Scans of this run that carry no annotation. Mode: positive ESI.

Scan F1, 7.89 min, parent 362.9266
90.9752 (43), 90.9885 (39), 158.9635 (100), 170.1611 (41), 177.0988 (44), 190.0637 (46), 220.1023 (36), 226.9514 (95), 348.9367 (43), 360.3498 (44)

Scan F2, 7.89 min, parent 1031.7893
158.9637 (25), 226.9509 (19), 233.1491 (21), 251.1669 (23), 254.1632 (21), 306.8914 (21), 320.8546 (25), 350.8969 (19), 354.9049 (33), 1031.7953 (100)

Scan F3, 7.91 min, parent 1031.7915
158.9678 (32), 226.9530 (36), 265.9653 (19), 294.8958 (14), 298.9560 (15), 333.9504 (14), 362.9218 (14), 445.2581 (15), 1027.7528 (18), 1031.7998 (100)

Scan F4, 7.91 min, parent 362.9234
90.9752 (20), 158.9619 (100), 191.0656 (18), 226.9520 (55), 234.1065 (16), 243.0962 (31), 263.1942 (19), 339.7126 (17), 360.3460 (17), 361.2704 (32)

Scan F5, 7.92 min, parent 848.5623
226.9527 (33), 245.1560 (17), 265.9591 (15), 807.9905 (22), 814.5728 (100), 815.0676 (57), 815.5788 (46), 816.0874 (19), 845.7200 (17), 846.5818 (17)

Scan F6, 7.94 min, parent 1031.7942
133.0029 (16), 158.9692 (22), 226.9533 (40), 254.9819 (16), 362.9233 (15), 414.9978 (14), 693.8292 (14), 840.1609 (16), 965.0668 (16), 1031.7950 (100)

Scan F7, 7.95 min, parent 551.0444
129.9906 (9), 197.9820 (8), 266.9594 (8), 320.8478 (9), 327.1721 (11), 365.1524 (9), 425.0347 (9), 469.9221 (8), 544.4077 (11), 551.0458 (100)

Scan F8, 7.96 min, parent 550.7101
173.1649 (10), 283.0556 (10), 294.9298 (9), 294.9742 (9), 337.1081 (11), 410.4651 (10), 518.9898 (9), 544.3191 (11), 548.4744 (9), 550.7098 (100)

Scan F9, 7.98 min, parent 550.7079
107.9672 (8), 117.9568 (9), 119.9697 (7), 265.9635 (9), 413.9447 (8), 521.3386 (8), 544.7828 (7), 546.4966 (8), 547.3460 (10), 550.7122 (100)

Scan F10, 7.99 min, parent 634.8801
158.9651 (57), 158.9861 (28), 219.0591 (18), 226.9510 (100), 294.9342 (29), 362.9239 (17), 365.1325 (18), 430.9097 (37), 631.9448 (24), 632.4517 (17)

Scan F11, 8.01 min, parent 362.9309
112.9025 (28), 153.1671 (36), 158.9644 (83), 184.8907 (34), 213.0152 (32), 218.1770 (33), 226.9512 (100), 307.1419 (28), 360.3230 (39), 360.3758 (31)

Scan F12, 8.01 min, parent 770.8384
158.9658 (19), 226.9473 (100), 237.0605 (16), 294.9422 (21), 362.9306 (44), 430.9122 (48), 485.2930 (17), 727.8122 (13), 745.1445 (14), 767.5418 (16)

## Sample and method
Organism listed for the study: Homo sapiens
Acquired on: maXis
Preparation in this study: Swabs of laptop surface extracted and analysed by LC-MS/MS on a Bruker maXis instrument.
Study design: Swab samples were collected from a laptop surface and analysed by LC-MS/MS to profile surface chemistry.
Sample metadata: reinjection: yes; setting: laptop surface; material: laptop surface swab
Data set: laptop v3
Accession: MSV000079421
